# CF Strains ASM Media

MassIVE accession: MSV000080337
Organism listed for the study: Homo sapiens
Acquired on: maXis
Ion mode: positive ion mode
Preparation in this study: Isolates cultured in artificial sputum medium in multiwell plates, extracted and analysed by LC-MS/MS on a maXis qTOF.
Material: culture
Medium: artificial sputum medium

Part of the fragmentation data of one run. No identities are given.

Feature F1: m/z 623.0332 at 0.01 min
125.9932 8
245.9393 7
310.0209 9
329.9612 9
331.9557 13
351.9594 13
393.9696 23
394.2975 7
413.9777 14
415.9716 20
455.9886 20
475.9957 19
477.9906 43
478.9943 7
540.0081 100
541.0095 16
558.0150 23
623.0348 88

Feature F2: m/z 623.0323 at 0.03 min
289.9435 10
291.9423 9
331.9509 10
349.9677 9
351.9638 16
354.9426 10
393.9738 24
413.9772 15
415.9734 14
455.9924 22
475.9958 24
476.9957 11
477.9926 40
478.9902 8
540.0085 100
541.0072 20
558.0216 21
623.0314 82

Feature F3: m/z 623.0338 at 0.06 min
287.9543 11
289.9442 15
331.9541 13
351.9645 19
393.9697 28
413.9813 13
415.9734 15
416.9607 13
455.9915 29
457.9920 13
475.9975 18
477.9900 50
478.9907 15
540.0071 100
541.0043 11
558.0137 42
602.0397 13
623.0317 98

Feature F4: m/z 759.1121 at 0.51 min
121.0672 51
122.0699 9
138.0901 16
465.9779 7
539.9954 6
557.9999 5
622.0304 100
622.1401 12
623.0339 22
624.0412 10

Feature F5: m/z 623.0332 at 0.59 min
274.9333 8
289.9463 8
290.9263 8
309.9501 7
331.9554 13
353.9612 8
354.9347 8
393.9738 19
413.9796 25
415.9738 8
455.9905 13
475.9940 19
477.9860 41
540.0084 80
540.0728 8
541.0105 16
558.0163 29
623.0338 100

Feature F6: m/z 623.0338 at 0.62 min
125.9925 14
269.9347 10
270.9840 13
311.9480 10
329.9628 12
331.9584 11
349.9649 10
393.9711 19
413.9761 17
415.9789 22
455.9874 20
475.9959 23
477.9892 34
494.0049 9
540.0071 85
541.0077 24
558.0184 41
623.0314 100

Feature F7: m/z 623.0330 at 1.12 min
246.9207 10
254.1559 10
290.9383 9
331.9586 13
393.9704 19
394.9828 13
413.9848 13
415.9676 12
416.9795 11
455.9893 22
475.9904 33
477.9954 19
540.0071 84
541.0025 22
558.0185 27
559.0219 10
621.3829 10
623.0303 100

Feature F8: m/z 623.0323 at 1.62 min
125.9933 20
204.9761 7
331.9510 12
352.9441 8
353.9567 11
391.9748 14
393.9708 22
413.9755 9
415.9720 11
455.9879 18
475.9961 20
477.9907 38
495.9951 8
540.0085 63
541.0032 18
558.0143 23
559.0190 12
623.0333 100

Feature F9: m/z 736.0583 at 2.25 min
115.0381 27
134.0440 12
297.1306 14
332.0936 10
348.9290 11
368.9054 10
400.9169 9
489.8952 10
534.8346 11
557.2363 10
562.0376 12
575.0719 9
586.0159 13
586.8727 12
609.7340 12
644.0120 100
645.0159 24
646.0216 17

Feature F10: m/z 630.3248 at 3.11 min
101.0761 15
130.0496 14
139.0894 15
147.0764 19
147.1310 14
217.1330 20
233.1404 18
240.1355 20
244.1295 100
284.1253 16
291.1611 17
301.1118 14
318.1658 16
369.1946 15
387.2100 15
460.7195 14
484.2469 27
630.3215 33

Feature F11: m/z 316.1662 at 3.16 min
103.0744 9
110.0711 10
112.0895 11
119.0516 9
129.0670 10
134.1038 9
141.1060 10
162.0753 10
175.1282 9
200.1514 20
212.1008 10
229.1558 14
231.1247 9
256.1344 10
258.1628 10
266.0018 9
272.1360 100
273.1433 10

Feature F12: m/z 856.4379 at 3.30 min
210.0870 17
227.1723 18
234.0548 18
243.1369 18
366.1842 21
374.2006 17
397.2078 52
412.1992 20
480.2320 18
496.2723 20
580.2745 20
611.3094 31
643.3290 100
644.0230 25
645.3361 24
664.3073 19
699.0936 18
856.4252 39
